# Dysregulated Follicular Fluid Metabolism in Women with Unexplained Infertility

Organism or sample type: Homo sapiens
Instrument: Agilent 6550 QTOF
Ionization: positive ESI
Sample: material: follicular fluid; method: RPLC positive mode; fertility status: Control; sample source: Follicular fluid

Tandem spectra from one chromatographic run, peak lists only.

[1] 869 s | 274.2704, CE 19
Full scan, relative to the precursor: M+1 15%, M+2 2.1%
274.270 (100) 106.084 (18) 256.258 (9) 130.082 (4) 102.089 (4) 230.066 (4) 109.061 (4) 216.869 (4) 230.243 (3) 257.112 (3)

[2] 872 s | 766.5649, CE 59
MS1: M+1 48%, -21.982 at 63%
184.071 (100) 124.997 (21) 185.073 (19) 127.000 (5) 104.106 (5) 140.901 (4) 186.075 (4) 114.088 (4) 282.271 (4) 187.075 (4)

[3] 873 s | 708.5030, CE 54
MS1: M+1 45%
184.070 (100) 495.260 (50) 439.196 (30) 185.072 (22) 124.998 (17) 383.135 (14) 327.073 (14) 480.106 (6) 126.002 (6) 319.159 (6)

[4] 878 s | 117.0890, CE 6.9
117.067 (100) 117.091 (14)

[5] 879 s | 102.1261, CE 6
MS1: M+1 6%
102.126 (100) 102.147 (4) 102.087 (3)

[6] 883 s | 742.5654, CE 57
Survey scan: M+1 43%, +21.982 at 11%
184.070 (100) 124.998 (25) 166.060 (7) 146.976 (6) 100.073 (5) 104.105 (5) 202.102 (4) 274.136 (3) 379.739 (3) 349.177 (3)

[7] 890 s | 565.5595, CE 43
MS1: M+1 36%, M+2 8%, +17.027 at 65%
310.306 (100) 282.274 (76) 281.290 (14) 309.324 (9) 283.275 (9) 311.311 (3) 130.063 (3) 280.255 (1) 505.251 (1) 239.041 (1)

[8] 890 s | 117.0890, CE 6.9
104.060 (100) 117.087 (56)

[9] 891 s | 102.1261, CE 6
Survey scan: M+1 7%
102.126 (100) 102.087 (1)

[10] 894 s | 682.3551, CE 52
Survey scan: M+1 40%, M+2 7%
337.020 (100) 147.115 (72) 469.107 (67) 239.041 (36) 529.345 (35) 151.011 (31) 234.940 (26) 350.742 (25) 393.081 (21) 203.009 (20)

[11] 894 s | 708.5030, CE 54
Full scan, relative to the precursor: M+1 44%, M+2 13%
184.071 (100) 495.260 (46) 124.998 (43) 439.195 (39) 383.135 (35) 185.074 (13) 225.153 (10) 186.075 (10) 127.000 (7) 237.133 (6)

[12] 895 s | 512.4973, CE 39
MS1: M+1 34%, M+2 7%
256.259 (100) 283.258 (95) 184.072 (30) 102.090 (22) 104.105 (18) 124.996 (12) 257.264 (11) 228.229 (9) 209.116 (8) 102.125 (7)

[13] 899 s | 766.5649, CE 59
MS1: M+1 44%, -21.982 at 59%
184.071 (100) 124.998 (15) 185.073 (10) 104.104 (10) 146.976 (3) 132.999 (3) 166.059 (3) 512.558 (3) 101.893 (3) 237.108 (2)

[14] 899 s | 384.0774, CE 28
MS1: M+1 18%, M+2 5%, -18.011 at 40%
138.052 (100) 200.034 (26) 107.071 (18) 139.056 (12) 153.076 (7) 122.056 (5) 136.038 (5) 167.000 (5) 152.071 (4) 150.052 (3)

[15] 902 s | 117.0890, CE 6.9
117.053 (100)

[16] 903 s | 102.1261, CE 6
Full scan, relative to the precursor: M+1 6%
102.126 (100) 101.898 (1)

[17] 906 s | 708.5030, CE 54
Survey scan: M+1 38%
184.071 (100) 495.260 (44) 439.200 (37) 383.135 (21) 185.075 (19) 124.997 (18) 327.074 (12) 174.090 (10) 551.317 (5) 146.982 (4)

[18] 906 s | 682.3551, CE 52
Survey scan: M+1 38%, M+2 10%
337.019 (100) 581.232 (95) 393.086 (69) 147.115 (62) 525.170 (41) 104.102 (32) 306.276 (31) 232.881 (30) 591.485 (28) 348.174 (23)

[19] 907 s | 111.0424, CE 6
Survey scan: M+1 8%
111.043 (100) 111.079 (13) 110.058 (5) 110.102 (2)

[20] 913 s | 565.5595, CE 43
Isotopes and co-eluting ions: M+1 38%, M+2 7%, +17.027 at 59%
282.275 (100) 310.306 (95) 281.289 (13) 309.322 (13) 104.105 (4) 311.309 (4) 185.074 (4) 155.077 (3) 283.276 (3) 480.175 (2)

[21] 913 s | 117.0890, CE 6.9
103.053 (100)

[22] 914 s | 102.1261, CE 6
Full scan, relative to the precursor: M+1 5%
102.126 (100)

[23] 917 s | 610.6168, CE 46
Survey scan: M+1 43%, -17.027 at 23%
282.275 (100) 310.306 (89) 195.062 (82) 174.088 (51) 196.064 (24) 309.319 (21) 397.209 (12) 398.212 (8) 167.067 (7) 175.090 (7)

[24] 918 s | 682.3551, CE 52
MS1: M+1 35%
121.063 (100) 104.104 (78) 184.070 (66) 337.016 (63) 114.089 (62) 393.082 (60) 393.013 (45) 133.096 (43) 469.101 (42) 381.124 (39)

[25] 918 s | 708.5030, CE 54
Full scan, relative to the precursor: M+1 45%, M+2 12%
184.070 (100) 495.259 (47) 439.198 (32) 383.135 (29) 124.996 (19) 104.112 (15) 185.073 (14) 327.072 (11) 174.090 (8) 363.162 (8)

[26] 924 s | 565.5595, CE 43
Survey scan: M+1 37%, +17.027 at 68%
310.306 (100) 282.275 (90) 281.290 (15) 309.323 (8) 283.276 (5) 310.277 (4) 311.307 (3) 299.301 (2) 373.774 (2) 111.083 (2)

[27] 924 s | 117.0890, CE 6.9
117.065 (100) 117.110 (90) 116.946 (50)

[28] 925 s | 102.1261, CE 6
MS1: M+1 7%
102.126 (100) 102.087 (5) 102.393 (2) 102.358 (1) 102.310 (1)

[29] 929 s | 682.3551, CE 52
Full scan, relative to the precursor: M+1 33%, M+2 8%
184.038 (100) 337.022 (98) 581.238 (97) 205.028 (83) 184.920 (79) 260.985 (75) 192.079 (63) 104.103 (63) 181.022 (63) 306.270 (63)

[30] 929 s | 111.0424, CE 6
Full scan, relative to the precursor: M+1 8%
111.042 (100) 110.059 (2) 111.077 (1)

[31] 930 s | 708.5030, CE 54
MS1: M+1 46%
184.071 (100) 185.074 (31) 495.257 (29) 124.998 (22) 439.196 (21) 383.136 (17) 327.072 (10) 551.317 (5) 106.106 (3) 121.098 (3)

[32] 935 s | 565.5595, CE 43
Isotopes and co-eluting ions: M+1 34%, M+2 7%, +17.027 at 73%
310.306 (100) 282.275 (92) 281.289 (9) 309.323 (8) 311.308 (4) 283.280 (4) 201.108 (2) 106.073 (2) 346.143 (2) 535.275 (2)

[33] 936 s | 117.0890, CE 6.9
103.053 (100)

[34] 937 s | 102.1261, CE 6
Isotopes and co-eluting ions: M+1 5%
102.126 (100)

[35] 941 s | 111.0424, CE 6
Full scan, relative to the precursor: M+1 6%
111.042 (100) 109.478 (1)

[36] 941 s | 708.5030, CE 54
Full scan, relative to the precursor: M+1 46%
184.070 (100) 495.257 (59) 439.194 (58) 124.999 (27) 185.074 (20) 383.135 (20) 186.074 (12) 166.060 (7) 551.321 (6) 327.072 (4)

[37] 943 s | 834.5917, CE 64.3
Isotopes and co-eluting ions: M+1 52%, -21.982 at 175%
184.070 (100) 146.979 (47) 124.997 (34) 146.896 (8) 166.060 (7) 105.067 (7) 185.074 (7) 119.082 (6) 412.272 (6) 331.857 (5)

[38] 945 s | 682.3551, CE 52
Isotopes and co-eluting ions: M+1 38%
147.113 (100) 239.042 (91) 152.104 (69) 339.270 (58) 348.142 (52) 163.013 (48) 104.103 (44) 194.122 (41) 337.010 (40) 121.099 (40)

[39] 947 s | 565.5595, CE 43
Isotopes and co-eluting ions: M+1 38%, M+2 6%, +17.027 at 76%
282.274 (100) 310.306 (89) 281.292 (21) 309.321 (12) 283.277 (7) 311.313 (5) 308.290 (4) 270.145 (3) 327.330 (2) 299.301 (2)

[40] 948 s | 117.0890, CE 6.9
117.087 (100) 115.050 (32)

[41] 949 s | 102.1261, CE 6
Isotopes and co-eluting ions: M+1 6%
102.126 (100) 102.044 (3) 102.097 (2)

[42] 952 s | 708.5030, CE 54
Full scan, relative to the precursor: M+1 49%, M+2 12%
184.071 (100) 495.260 (43) 439.197 (40) 124.998 (25) 383.136 (19) 185.074 (18) 104.106 (16) 186.075 (8) 439.025 (6) 397.214 (5)

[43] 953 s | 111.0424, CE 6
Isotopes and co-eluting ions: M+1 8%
111.042 (100) 111.078 (14) 111.022 (3) 110.956 (3) 111.146 (1)

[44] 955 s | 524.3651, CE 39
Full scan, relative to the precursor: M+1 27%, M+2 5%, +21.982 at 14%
184.070 (100) 104.105 (80) 124.998 (14) 166.059 (11) 185.074 (6) 105.108 (4) 268.260 (2) 164.022 (1) 341.300 (1) 163.013 (1)

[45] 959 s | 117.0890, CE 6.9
117.066 (100) 116.973 (22)

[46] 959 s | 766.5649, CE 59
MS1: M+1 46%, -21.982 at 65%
184.070 (100) 124.998 (22) 185.072 (21) 186.074 (9) 146.980 (7) 166.060 (5) 147.001 (5) 209.113 (4) 129.109 (3) 256.816 (2)

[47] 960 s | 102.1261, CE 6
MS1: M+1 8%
102.126 (100) 102.087 (4) 102.223 (2) 102.164 (1)

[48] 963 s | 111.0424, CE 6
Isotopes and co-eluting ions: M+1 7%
111.041 (100) 111.089 (9) 110.058 (8)

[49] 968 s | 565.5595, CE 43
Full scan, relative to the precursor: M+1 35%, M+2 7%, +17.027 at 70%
282.275 (100) 310.306 (91) 309.322 (23) 281.292 (20) 311.307 (10) 283.278 (8) 563.360 (3) 283.817 (3) 299.295 (2) 507.328 (2)

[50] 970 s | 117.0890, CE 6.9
100.112 (100)

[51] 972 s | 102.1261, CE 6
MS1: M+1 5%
102.126 (100) 102.090 (8) 102.016 (2) 102.213 (1)

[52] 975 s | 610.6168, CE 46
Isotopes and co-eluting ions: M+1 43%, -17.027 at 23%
174.089 (100) 282.275 (81) 310.306 (77) 195.062 (76) 196.064 (14) 365.184 (12) 281.291 (11) 152.043 (10) 175.090 (9) 192.101 (9)

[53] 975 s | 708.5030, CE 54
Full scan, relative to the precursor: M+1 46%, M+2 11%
184.070 (100) 439.197 (39) 495.260 (34) 383.134 (20) 185.075 (16) 104.106 (13) 124.997 (12) 327.066 (7) 195.061 (7) 127.003 (7)

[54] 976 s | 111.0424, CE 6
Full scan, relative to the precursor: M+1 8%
111.042 (100) 111.077 (5) 110.059 (5)

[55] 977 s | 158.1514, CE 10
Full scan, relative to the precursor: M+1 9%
158.151 (100) 102.090 (39) 100.084 (6) 100.070 (5) 116.106 (4) 133.044 (4) 117.956 (4) 100.025 (1)

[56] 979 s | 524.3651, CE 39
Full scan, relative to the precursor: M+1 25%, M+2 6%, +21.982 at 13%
184.070 (100) 104.105 (68) 124.998 (13) 185.074 (7) 166.060 (6) 341.297 (2) 102.087 (2) 114.099 (2) 367.795 (1) 247.235 (1)

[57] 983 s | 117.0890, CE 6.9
117.068 (100) 117.108 (60) 116.106 (41)

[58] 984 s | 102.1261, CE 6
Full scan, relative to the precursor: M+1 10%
102.126 (100) 102.044 (4) 102.089 (3) 102.259 (1)

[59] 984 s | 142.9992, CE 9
112.987 (100) 111.047 (83) 112.055 (76) 101.956 (71) 128.058 (69) 129.069 (48) 102.022 (47) 103.956 (21) 124.108 (14) 101.058 (11)

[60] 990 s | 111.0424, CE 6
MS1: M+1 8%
111.042 (100) 111.078 (12) 110.052 (4)

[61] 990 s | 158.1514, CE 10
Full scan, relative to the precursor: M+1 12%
158.151 (100) 102.090 (50) 116.992 (10) 115.978 (5) 130.063 (4) 114.983 (3) 128.090 (3) 101.978 (3) 127.020 (3) 128.059 (2)

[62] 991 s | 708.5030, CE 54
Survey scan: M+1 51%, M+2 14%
184.071 (100) 439.199 (38) 124.998 (38) 495.259 (31) 383.135 (20) 327.073 (14) 185.072 (11) 186.075 (10) 104.104 (7) 203.004 (6)

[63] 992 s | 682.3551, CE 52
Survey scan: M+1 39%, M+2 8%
147.114 (100) 104.105 (92) 337.082 (82) 393.075 (45) 337.019 (36) 200.018 (34) 494.104 (33) 110.092 (33) 353.143 (32) 120.079 (31)

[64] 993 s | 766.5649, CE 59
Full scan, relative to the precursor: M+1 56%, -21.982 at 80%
184.070 (100) 124.998 (22) 185.075 (14) 186.076 (6) 166.060 (6) 123.114 (6) 104.106 (5) 146.978 (4) 105.107 (4) 102.090 (4)

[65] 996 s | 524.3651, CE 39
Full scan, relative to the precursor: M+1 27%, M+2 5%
184.070 (100) 104.106 (83) 124.997 (22) 166.060 (9) 185.072 (7) 105.108 (4) 227.090 (2) 341.298 (2) 101.021 (2) 102.090 (2)

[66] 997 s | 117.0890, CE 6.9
102.037 (100)

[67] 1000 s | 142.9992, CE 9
107.084 (100) 102.087 (92) 100.953 (52)

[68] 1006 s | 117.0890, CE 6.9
117.069 (100) 117.087 (64) 116.993 (57)

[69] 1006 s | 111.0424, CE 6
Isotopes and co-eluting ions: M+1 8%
111.042 (100) 111.078 (9) 110.904 (5) 110.032 (1)

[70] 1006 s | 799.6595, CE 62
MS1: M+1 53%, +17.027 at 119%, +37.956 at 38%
184.070 (100) 124.997 (17) 185.070 (7) 104.105 (6) 126.001 (2) 116.997 (2) 255.218 (2) 181.025 (1) 228.153 (1) 162.955 (1)

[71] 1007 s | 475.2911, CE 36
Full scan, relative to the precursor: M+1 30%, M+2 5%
251.044 (100) 307.105 (43) 252.046 (37) 322.204 (12) 194.860 (10) 367.248 (10) 135.114 (7) 140.922 (7) 202.845 (6) 309.093 (5)

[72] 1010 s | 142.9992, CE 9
100.074 (100) 143.001 (53) 111.043 (40) 110.952 (33) 100.956 (26) 103.953 (18) 128.007 (12)

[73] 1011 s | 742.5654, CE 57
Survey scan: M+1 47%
184.070 (100) 124.996 (14) 166.059 (5) 115.054 (5) 203.010 (5) 120.934 (4) 573.081 (4) 389.940 (4) 104.106 (4) 244.941 (4)

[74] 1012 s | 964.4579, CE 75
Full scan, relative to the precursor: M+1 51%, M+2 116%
184.072 (100) 104.106 (87) 124.997 (56) 140.957 (30) 146.980 (21) 152.100 (19) 272.959 (18) 249.987 (17) 118.916 (17) 234.130 (16)

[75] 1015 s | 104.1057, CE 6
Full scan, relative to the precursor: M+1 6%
104.106 (100) 103.051 (5) 103.127 (5)

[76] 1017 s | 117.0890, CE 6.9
100.953 (100)

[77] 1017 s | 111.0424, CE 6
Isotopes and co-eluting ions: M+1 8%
111.042 (100) 111.077 (3) 110.056 (2) 111.337 (1)

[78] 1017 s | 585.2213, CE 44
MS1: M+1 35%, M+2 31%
104.106 (100) 273.968 (35) 166.062 (25) 272.958 (24) 184.070 (21) 299.134 (19) 214.891 (18) 287.918 (14) 194.001 (10) 212.087 (9)

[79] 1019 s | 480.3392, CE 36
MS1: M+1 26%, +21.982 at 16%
124.998 (100) 184.071 (52) 104.105 (46) 166.060 (28) 163.012 (27) 181.023 (26) 164.016 (7) 105.108 (7) 106.986 (7) 136.997 (7)

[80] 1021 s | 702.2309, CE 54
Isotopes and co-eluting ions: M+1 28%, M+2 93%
184.071 (100) 104.105 (94) 273.965 (28) 124.997 (21) 315.969 (9) 272.955 (8) 328.985 (6) 290.966 (6) 346.993 (5) 296.999 (5)

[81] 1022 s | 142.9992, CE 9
111.042 (100) 102.052 (26) 110.954 (11) 117.062 (7)

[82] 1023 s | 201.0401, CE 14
142.999 (100) 114.982 (40) 102.089 (38) 143.994 (26) 158.970 (16) 157.049 (14) 102.922 (12) 100.929 (11) 143.042 (11) 138.052 (10)

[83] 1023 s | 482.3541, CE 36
104.105 (100) 184.070 (51) 124.998 (48) 166.059 (19) 105.110 (9) 181.022 (8) 185.073 (5) 240.093 (3) 295.048 (3) 241.222 (2)

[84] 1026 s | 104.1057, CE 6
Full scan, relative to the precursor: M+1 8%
104.105 (100) 103.129 (11)

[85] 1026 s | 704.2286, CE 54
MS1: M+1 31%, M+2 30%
184.071 (100) 104.105 (71) 273.964 (9) 124.998 (9) 105.108 (8) 166.060 (7) 308.929 (4) 185.071 (4) 256.900 (4) 167.062 (3)

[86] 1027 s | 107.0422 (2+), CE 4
109.027 (100) 109.079 (86) 108.820 (33) 109.788 (21)

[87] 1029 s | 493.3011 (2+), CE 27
184.070 (100) 104.105 (81) 124.997 (13) 115.957 (7) 400.135 (6) 246.130 (6) 185.074 (6) 171.144 (6) 430.218 (5) 273.095 (5)

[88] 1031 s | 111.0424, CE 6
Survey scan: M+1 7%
111.042 (100) 111.077 (6) 111.115 (1)

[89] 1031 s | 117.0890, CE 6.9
117.089 (100) 115.054 (88) 100.931 (85) 102.032 (71)

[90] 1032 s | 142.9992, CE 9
111.041 (100) 115.046 (91) 126.091 (77) 100.035 (25) 143.001 (18) 117.045 (15)

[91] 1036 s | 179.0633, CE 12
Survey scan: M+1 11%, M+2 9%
121.022 (100) 162.048 (8) 104.007 (6) 179.063 (5) 123.017 (4) 119.026 (4) 122.018 (4) 103.011 (4) 119.984 (3) 161.057 (3)

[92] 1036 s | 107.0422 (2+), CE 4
111.044 (100) 109.123 (11)

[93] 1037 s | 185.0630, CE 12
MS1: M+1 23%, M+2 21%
127.022 (100) 128.022 (19) 107.040 (6) 101.963 (5) 104.106 (4) 150.062 (4) 128.960 (3) 100.946 (3) 168.962 (3) 130.045 (2)

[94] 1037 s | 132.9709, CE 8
113.988 (100) 115.003 (97) 132.968 (97) 106.002 (90) 105.952 (85) 100.953 (82) 107.047 (71) 119.033 (62) 113.962 (39) 112.968 (34)

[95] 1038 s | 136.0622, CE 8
136.059 (100) 119.027 (24) 101.016 (17) 107.047 (12) 109.100 (11) 109.049 (7) 117.041 (7) 119.058 (7) 108.055 (5) 121.049 (3)

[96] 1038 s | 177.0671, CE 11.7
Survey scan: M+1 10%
119.026 (100) 121.022 (41) 101.016 (36) 114.981 (7) 102.013 (5) 117.989 (4) 118.990 (4) 160.052 (3) 120.026 (3) 103.011 (2)

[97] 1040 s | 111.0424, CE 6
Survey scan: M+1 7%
111.042 (100) 111.079 (8) 110.055 (3)

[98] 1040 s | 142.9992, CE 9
103.954 (100) 100.045 (53) 110.945 (26)

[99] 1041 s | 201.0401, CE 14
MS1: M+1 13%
142.997 (100) 114.981 (30) 143.997 (24) 115.978 (19) 143.039 (17) 145.028 (16) 102.090 (14) 112.968 (13) 158.970 (12) 161.036 (12)

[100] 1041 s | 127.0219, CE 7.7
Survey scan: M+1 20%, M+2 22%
127.019 (100) 111.040 (27) 110.972 (17) 114.942 (10)

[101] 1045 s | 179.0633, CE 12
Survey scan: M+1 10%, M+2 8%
121.021 (100) 103.011 (10) 162.048 (6) 119.026 (5) 179.066 (5) 104.007 (5) 161.052 (4) 120.986 (3) 123.017 (3) 120.030 (2)

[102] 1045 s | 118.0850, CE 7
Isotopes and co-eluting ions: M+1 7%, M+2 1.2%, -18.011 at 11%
118.085 (100) 118.062 (2) 118.039 (1)

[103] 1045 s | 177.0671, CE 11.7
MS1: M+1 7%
119.026 (100) 101.016 (41) 121.021 (33) 102.014 (5) 120.031 (4) 135.925 (3) 114.982 (3) 104.008 (2) 130.061 (2) 138.054 (2)

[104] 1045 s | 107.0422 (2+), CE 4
109.064 (100) 109.082 (43) 109.098 (26) 137.872 (11)

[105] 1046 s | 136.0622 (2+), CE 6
119.026 (100) 136.060 (63) 101.016 (32) 107.045 (22) 108.043 (6) 120.030 (6) 119.006 (4) 114.945 (4) 100.971 (4) 138.059 (3)

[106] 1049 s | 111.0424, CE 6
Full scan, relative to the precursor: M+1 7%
111.042 (100) 111.079 (5) 111.110 (1)

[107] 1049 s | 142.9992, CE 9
141.066 (100) 127.020 (68) 102.003 (41) 124.042 (36)

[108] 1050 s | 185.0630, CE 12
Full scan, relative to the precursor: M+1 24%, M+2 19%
127.021 (100) 128.023 (17) 128.959 (7) 166.118 (5) 142.999 (5) 107.042 (4) 120.951 (4) 146.028 (4) 130.063 (3) 146.972 (3)

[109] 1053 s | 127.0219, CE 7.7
127.021 (100) 100.058 (71) 108.040 (55) 112.096 (35)

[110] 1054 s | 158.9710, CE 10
114.983 (100) 119.026 (77) 102.010 (71) 101.016 (25) 112.964 (22) 131.048 (17) 102.994 (15) 158.971 (12) 144.020 (10) 103.030 (10)

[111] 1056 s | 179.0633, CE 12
121.022 (100) 103.011 (16) 179.062 (9) 123.018 (9) 162.047 (9) 122.021 (3) 119.025 (2) 104.006 (2) 122.965 (2) 141.046 (2)

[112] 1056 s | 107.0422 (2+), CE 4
107.046 (100) 109.024 (54) 110.054 (35)

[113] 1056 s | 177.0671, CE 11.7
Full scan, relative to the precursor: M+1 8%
119.026 (100) 101.016 (49) 121.021 (44) 102.011 (8) 120.028 (7) 114.983 (5) 119.005 (5) 160.052 (4) 142.045 (2) 117.008 (2)

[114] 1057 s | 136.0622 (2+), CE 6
136.059 (100) 119.029 (56) 101.016 (32) 107.047 (25) 109.099 (12) 109.060 (11) 120.045 (9) 118.998 (8) 111.003 (6) 110.062 (5)

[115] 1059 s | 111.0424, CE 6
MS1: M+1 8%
111.042 (100) 111.078 (5) 110.059 (4) 110.974 (2)

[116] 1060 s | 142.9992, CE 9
102.968 (100) 111.036 (89) 115.054 (61) 126.966 (55) 126.064 (50)

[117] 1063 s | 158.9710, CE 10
114.982 (100) 115.976 (99) 101.018 (88) 119.026 (61) 115.987 (56) 102.011 (40) 118.998 (34) 100.929 (31) 113.961 (28) 140.955 (27)

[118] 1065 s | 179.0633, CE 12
121.022 (100) 103.011 (10) 123.017 (8) 104.007 (7) 162.046 (7) 179.065 (5) 139.032 (4) 119.025 (4) 119.084 (3) 143.026 (3)
